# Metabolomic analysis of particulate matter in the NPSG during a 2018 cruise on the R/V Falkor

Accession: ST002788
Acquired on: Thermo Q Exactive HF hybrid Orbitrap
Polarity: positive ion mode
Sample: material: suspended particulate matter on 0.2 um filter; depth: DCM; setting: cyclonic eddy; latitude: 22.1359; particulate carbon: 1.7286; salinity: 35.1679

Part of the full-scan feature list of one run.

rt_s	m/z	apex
853	111.092	7.9e5
853	223.945	5.4e5
853	222.911	5.2e5
853	262.888	4.6e5
853	137.984	3.8e5
853	272.970	3.4e5
854	62.982	2.3e6
854	87.092	2.1e6
854	64.016	5.0e5
854	85.077	3.4e5
859	146.980	1.4e6
874	61.040	6.1e5
880	128.954	6.3e5
885	128.954	3.2e6
885	62.982	1.3e6
885	120.972	6.7e5
885	186.944	4.2e5
889	128.954	2.2e6
889	62.982	7.3e5
889	120.973	3.9e5
897	118.065	4.0e5
898	296.046	1.1e6
902	128.954	1.6e7
902	186.944	1.2e6
904	62.982	3.4e6
904	87.092	1.3e6
904	120.972	1.1e6
904	64.016	5.6e5
904	126.103	3.5e5
906	124.044	7.0e5
924	128.954	5.0e5
937	199.041	3.4e5
937	166.064	1.8e6
938	182.031	3.3e5
947	181.031	1.2e6
949	123.040	1.6e7
949	125.038	2.4e6
950	183.028	3.5e5
968	124.041	2.1e6
991	128.954	1.6e6
